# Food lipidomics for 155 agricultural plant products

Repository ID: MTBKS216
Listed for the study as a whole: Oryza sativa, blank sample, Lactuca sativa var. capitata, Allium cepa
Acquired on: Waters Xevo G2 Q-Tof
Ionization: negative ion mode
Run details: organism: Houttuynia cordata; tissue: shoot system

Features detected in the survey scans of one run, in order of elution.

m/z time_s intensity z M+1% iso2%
1339.1036 478 2.1e2 - - -
779.7171 478 1.9e2 - - -
195.8161 478 3.7e2 - - -
695.6337 479 6.6e2 - - -
725.6817 479 5.9e2 - - -
1129.9058 479 4.8e2 - - -
669.4541 479 3.4e2 1 69 -
794.6325 479 2.3e2 - - -
559.4602 479 2.0e2 - - -
134.8925 479 1.7e2 - - -
695.4680 479 6.0e2 - - -
1115.9394 479 3.0e2 - - -
915.7367 479 2.8e2 - - -
972.7852 479 4.4e2 - - -
783.7175 479 1.6e2 - - -
695.4574 479 3.5e2 - - -
1045.8599 479 2.9e2 1 49 -
299.2048 480 8.0e2 - - -
973.8149 480 5.7e2 - - -
1339.0799 480 3.6e2 - - -
344.1866 480 2.9e2 - - -
133.0144 480 2.9e2 - - -
945.8053 480 3.6e2 - - -
751.7037 480 1.7e2 - - -
671.4673 480 7.6e2 - - -
219.8510 480 2.3e2 - - -
724.6650 481 6.5e2 - - -
696.6320 481 3.6e2 - - -
121.0317 481 3.5e2 - - -
755.6858 481 2.2e2 - - -
428.6352 481 1.7e2 - - -
1297.0504 481 3.4e2 - - -
931.7739 481 2.4e2 - - -
127.0519 481 1.7e2 - - -
219.8450 481 3.0e2 - - -
1039.8342 481 2.9e2 - - -
106.0401 481 2.2e2 - - -
144.8808 482 6.2e2 - - -
195.8109 482 5.6e2 - - -
1299.0534 482 2.2e2 - - -
419.3543 482 5.9e2 - - -
1018.8570 482 5.1e2 - - -
695.6347 482 4.0e2 - - -
1339.1224 482 3.6e2 - - -
741.6331 482 2.9e2 - - -
199.8025 482 2.8e2 - - -
146.9646 482 1.8e2 - - -
1115.9230 482 4.3e2 - - -
101.9312 482 2.6e2 - - -
406.3384 482 6.2e2 - - -
669.4463 482 4.8e2 - - -
221.8415 482 3.8e2 - - -
378.3135 483 6.5e2 - - -
1003.8377 483 6.0e2 - - -
1340.0875 483 3.7e2 - - -
182.8359 483 3.0e2 - - -
159.9762 483 2.7e2 - - -
432.6318 483 1.5e2 - - -
696.6413 483 4.4e2 - - -
107.0230 483 3.4e2 - - -
1117.9167 483 1.6e2 - - -
134.8936 483 2.1e2 - - -
1029.8626 483 3.5e2 - - -
826.6941 483 2.8e2 - - -
134.0354 483 2.6e2 - - -
781.6962 484 6.2e2 - - -
1030.8659 484 3.8e2 - - -
533.4507 484 2.2e2 - - -
748.6246 484 1.6e2 - - -
299.1991 484 6.8e2 - - -
1130.9263 484 3.1e2 - - -
199.8066 484 3.0e2 - - -
1087.8903 484 5.3e2 1 78 -
881.7988 484 5.1e2 - - -
391.3240 485 4.0e2 - - -
322.7141 485 3.9e2 - - -
111.0078 485 2.7e2 - - -
197.1595 485 2.5e2 - - -
378.3091 485 7.2e2 - - -
300.2027 485 2.8e2 - - -
993.8120 485 2.3e2 - - -
696.4729 485 2.0e2 - - -
144.8825 485 4.2e2 - - -
1047.8782 485 3.8e2 - - -
992.8496 485 3.7e2 - - -
187.9375 485 3.1e2 - - -
255.8256 485 2.4e2 - - -
709.6326 485 1.6e2 - - -
1031.8585 485 3.0e2 - - -
1116.9318 485 2.5e2 - - -
124.0512 485 2.1e2 - - -
231.9285 485 1.8e2 - - -
780.6810 486 8.7e2 - - -
653.5920 486 6.0e2 - - -
148.0511 486 4.0e2 - - -
808.6557 486 2.0e2 - - -
669.4555 486 4.1e2 - - -
881.8044 486 3.1e2 - - -
946.7891 487 5.4e2 - - -
671.4585 487 4.3e2 - - -
695.4770 487 3.3e2 - - -
781.6863 487 7.2e2 - - -
433.3631 487 6.5e2 - - -
1354.1120 487 2.6e2 - - -
918.7719 487 3.1e2 - - -
695.6450 487 3.1e2 - - -
699.6356 487 3.0e2 - - -
199.8027 487 2.3e2 - - -
315.1935 487 2.9e2 - - -
106.0368 487 2.2e2 - - -
146.8800 487 2.2e2 - - -
115.0063 487 1.7e2 - - -
142.8816 488 6.6e2 - - -
133.0140 488 5.6e2 - - -
945.7934 488 2.8e2 - - -
990.8126 488 6.3e2 - - -
195.8123 488 7.9e2 - - -
1018.8306 488 4.5e2 - - -
219.8459 488 3.2e2 - - -
671.4698 488 4.4e2 - - -
148.0536 489 2.0e2 - - -
954.8571 489 2.0e2 - - -
1559.1047 489 2.3e2 - - -
1158.9630 489 1.9e2 - - -
419.3796 489 1.8e2 - - -
1353.1138 489 4.9e2 - - -
124.0530 489 3.5e2 - - -
391.3221 489 3.0e2 - - -
809.6624 489 1.8e2 - - -
191.0225 489 5.4e2 - - -
433.3697 490 9.2e2 - - -
324.7094 490 1.6e2 - - -
672.4766 490 3.8e2 - - -
559.4784 490 1.9e2 - - -
1394.1211 490 1.9e2 - - -
136.0524 490 1.7e2 - - -
1087.8997 490 7.7e2 - - -
953.8502 490 6.9e2 - - -
197.1554 490 4.9e2 - - -
120.0532 490 1.9e2 - - -
162.8924 490 1.6e2 - - -
807.6504 490 9.2e2 - - -
713.6165 490 5.3e2 - - -
670.4532 490 3.4e2 - - -
199.8077 490 2.9e2 - - -
406.3394 491 4.5e2 - - -
786.7308 491 2.6e2 - - -
959.8237 491 1.9e2 - - -
111.0079 491 1.8e2 - - -
990.8303 491 1.7e2 - - -
146.8833 491 4.5e2 - - -
335.2959 491 3.4e2 - - -
559.4651 491 2.6e2 - - -
1018.8386 491 2.4e2 - - -
808.6580 491 6.1e2 - - -
669.4491 491 4.8e2 - - -
755.6194 491 2.9e2 - - -
991.8340 491 2.9e2 - - -
430.6318 491 1.6e2 - - -
299.2052 491 7.7e2 - - -
695.4717 491 4.1e2 - - -
783.7244 491 2.4e2 - - -
1088.8935 492 6.2e2 1 43 -
667.5977 492 6.7e2 - - -
985.8073 492 3.6e2 - - -
434.3691 492 3.2e2 - - -
142.8826 492 5.3e2 - - -
146.9624 492 3.9e2 - - -
107.0269 492 2.2e2 - - -
221.8435 492 2.1e2 - - -
673.4726 492 2.0e2 - - -
945.7954 492 5.6e2 - - -
1004.8350 492 4.0e2 - - -
1115.9398 492 2.5e2 - - -
133.0139 493 7.1e2 - - -
391.3203 493 4.7e2 - - -
1032.9135 493 3.6e2 - - -
197.1545 493 3.4e2 - - -
986.8016 493 3.6e2 - - -
697.4895 493 2.7e2 - - -
106.0414 493 2.5e2 - - -
144.9252 493 1.8e2 - - -
1049.8482 493 1.5e2 - - -
299.2000 493 6.0e2 - - -
1090.8978 493 1.7e2 - - -
195.8090 494 5.6e2 - - -
946.7902 494 3.6e2 - - -
101.9356 494 3.4e2 - - -
812.6745 494 2.5e2 - - -
1139.9387 494 1.8e2 - - -
137.0338 494 2.6e2 - - -
1003.8253 494 7.8e2 - - -
669.4512 494 3.4e2 - - -
392.3243 494 1.6e2 - - -
148.0540 494 2.0e2 - - -
748.6106 495 2.6e2 - - -
146.9659 495 2.5e2 - - -
138.0175 495 1.7e2 - - -
839.7963 495 2.2e2 - - -
1031.8795 495 2.2e2 - - -
560.5543 495 2.1e2 - - -
1047.8882 496 6.6e2 - - -
106.0376 496 4.9e2 - - -
559.5433 496 4.7e2 - - -
785.6630 496 3.1e2 - - -
697.4758 496 2.7e2 - - -
695.6529 496 3.5e2 - - -
324.7157 496 3.4e2 - - -
694.4607 496 2.3e2 - - -
127.0496 496 2.2e2 - - -
195.8117 496 8.9e2 - - -
391.3261 496 3.4e2 - - -
1569.1512 496 1.9e2 - - -
134.0362 496 1.9e2 - - -
197.8084 497 6.6e2 - - -
101.9322 497 3.3e2 - - -
929.8248 497 2.2e2 - - -
766.6591 497 2.6e2 - - -
299.2000 497 7.7e2 - - -
1045.8893 497 4.1e2 - - -
106.0406 497 2.0e2 - - -
124.0499 497 1.6e2 - - -
300.2128 498 4.1e2 - - -
1129.9903 498 1.7e2 - - -
191.0212 498 4.9e2 - - -
115.0031 498 4.4e2 - - -
839.7846 498 2.5e2 - - -
144.8815 498 6.9e2 - - -
201.9553 498 2.4e2 - - -
133.0139 498 6.7e2 - - -
121.0376 498 5.1e2 - - -
320.7136 499 3.8e2 - - -
708.6272 499 2.1e2 - - -
112.9985 499 1.6e2 - - -
197.8075 499 8.2e2 - - -
142.8832 499 5.9e2 - - -
148.0512 499 5.0e2 - - -
159.9762 499 4.7e2 - - -
919.7447 499 3.9e2 - - -
139.0068 499 2.9e2 - - -
322.7178 499 3.5e2 - - -
187.9420 499 2.5e2 - - -
299.2055 499 7.8e2 - - -
695.4713 499 3.6e2 - - -
697.4786 499 3.2e2 - - -
197.1590 500 3.9e2 - - -
709.6342 500 2.7e2 - - -
918.7490 500 9.2e2 - - -
1046.8905 500 4.9e2 - - -
146.9662 500 2.4e2 - - -
378.3135 500 5.9e2 - - -
919.7644 500 5.9e2 - - -
299.2009 500 5.5e2 - - -
200.8595 500 1.9e2 - - -
944.7745 501 9.0e2 - - -
191.0193 501 4.8e2 - - -
559.4794 501 4.2e2 - - -
1368.1161 501 3.1e2 - - -
134.0374 501 2.4e2 - - -
137.0234 501 1.7e2 - - -
945.7847 501 8.8e2 - - -
671.4653 501 7.0e2 - - -
300.2047 501 3.5e2 - - -
699.4959 501 2.4e2 - - -
157.9331 501 2.4e2 - - -
219.8419 501 3.9e2 - - -
1367.1254 501 3.0e2 - - -
751.6868 501 1.9e2 - - -
752.7117 501 1.6e2 - - -
182.8369 502 3.3e2 - - -
391.3282 502 2.3e2 - - -
142.8786 502 2.1e2 - - -
159.9756 502 2.1e2 - - -
819.5312 502 1.8e2 - - -
148.0511 502 7.8e2 - - -
671.4695 502 5.9e2 - - -
123.0561 502 3.4e2 - - -
106.0388 502 3.4e2 - - -
1369.0936 502 3.4e2 - - -
447.1015 502 2.3e2 - - -
1077.9031 502 1.5e2 - - -
320.7206 503 4.8e2 - - -
1116.9324 503 1.7e2 - - -
880.7629 503 3.3e2 - - -
861.7240 503 2.5e2 - - -
191.0152 503 2.3e2 - - -
693.4579 504 2.6e2 - - -
751.7030 505 4.0e2 - - -
1075.9222 505 3.5e2 - - -
199.8060 506 3.9e2 - - -
146.8835 506 2.3e2 - - -
1367.1016 506 2.7e2 - - -
696.4664 506 5.5e2 - - -
891.7602 506 4.1e2 1 59 -
106.0422 506 4.1e2 - - -
123.0581 506 3.7e2 - - -
406.3443 506 3.4e2 - - -
391.3248 506 2.2e2 - - -
1326.0797 507 4.3e2 - - -
993.7712 507 1.8e2 - - -
960.7775 507 8.2e2 - - -
1422.1577 507 2.9e2 - - -
752.7007 507 2.7e2 - - -
146.9649 507 2.7e2 - - -
197.8044 507 4.4e2 - - -
221.8469 507 2.8e2 - - -
1325.0817 507 2.4e2 - - -
257.8222 507 1.9e2 - - -
741.6327 507 2.4e2 - - -
318.7196 507 1.9e2 - - -
853.7773 508 3.8e2 - - -
137.0080 508 2.2e2 - - -
109.0371 508 5.8e2 - - -
672.4788 508 2.2e2 - - -
144.9232 508 1.5e2 - - -
693.4423 508 2.8e2 - - -
695.4731 508 2.6e2 - - -
133.0136 508 4.3e2 - - -
867.7583 508 3.4e2 - - -
121.0407 508 3.1e2 - - -
671.4600 509 5.4e2 - - -
136.0524 509 2.0e2 - - -
124.0532 509 2.0e2 - - -
1126.9544 509 1.8e2 - - -
142.8816 509 6.5e2 - - -
182.8352 509 5.2e2 - - -
1003.8697 509 3.6e2 - - -
219.8486 509 3.4e2 - - -
150.0682 509 2.1e2 - - -
197.1543 509 5.0e2 - - -
1125.9515 509 2.6e2 - - -
1381.1379 509 2.0e2 - - -
133.0171 510 5.4e2 - - -
110.0417 510 2.8e2 - - -
127.0484 510 1.9e2 - - -
134.0374 510 1.9e2 - - -
406.3319 510 5.7e2 - - -
671.4673 510 5.8e2 1 49 -
148.0490 510 3.3e2 - - -
433.3691 510 2.1e2 - - -
559.4770 510 2.0e2 - - -
1117.9282 510 1.7e2 - - -
695.6429 510 2.3e2 - - -
144.8814 511 7.9e2 - - -
696.6113 511 3.8e2 - - -
696.4766 511 3.1e2 - - -
1115.9225 511 5.6e2 1 60 -
322.7146 511 3.9e2 - - -
133.0131 512 5.3e2 - - -
195.8121 512 7.2e2 - - -
960.7671 512 4.9e2 - - -
378.3070 512 3.7e2 - - -
219.8440 512 3.4e2 - - -
159.9752 512 3.2e2 - - -
191.0169 512 7.1e2 - - -
182.8381 512 2.4e2 - - -
106.0403 512 2.0e2 - - -
1045.8747 513 2.2e2 - - -
895.8375 513 1.6e2 - - -
255.8240 513 1.7e2 - - -
195.8081 513 6.1e2 - - -
121.0306 513 2.5e2 - - -
187.9381 514 2.4e2 - - -
139.0081 514 1.9e2 - - -
696.4838 514 3.8e2 - - -
1381.1340 514 3.6e2 - - -
288.7516 514 2.5e2 - - -
1032.8712 514 8.9e2 - - -
107.0285 514 6.3e2 - - -
1017.8439 514 3.7e2 - - -
111.0082 514 3.3e2 - - -
1033.8903 515 3.8e2 - - -
669.4502 515 2.9e2 - - -
1061.9283 515 1.8e2 - - -
133.0141 515 3.7e2 - - -
697.4845 515 2.7e2 - - -
433.3682 515 2.5e2 - - -
106.0441 515 3.3e2 - - -
671.4661 516 6.3e2 - - -
1034.8760 516 2.6e2 - - -
160.8404 516 1.6e2 - - -
124.0503 516 3.7e2 - - -
406.3418 516 2.2e2 - - -
1340.1078 516 1.9e2 - - -
816.6795 516 5.9e2 - - -
197.1562 516 4.5e2 - - -
1060.9384 516 3.7e2 - - -
101.9334 516 2.5e2 - - -
319.2328 517 2.9e2 - - -
201.9580 517 1.8e2 - - -
299.1979 517 5.6e2 - - -
300.2055 517 3.7e2 - - -
670.4567 517 2.6e2 - - -
1033.8643 517 2.4e2 - - -
182.8383 517 1.6e2 - - -
148.0529 518 2.1e2 - - -
286.7550 518 1.5e2 - - -
199.8078 518 5.6e2 - - -
836.6949 518 4.6e2 - - -
391.3207 518 2.9e2 - - -
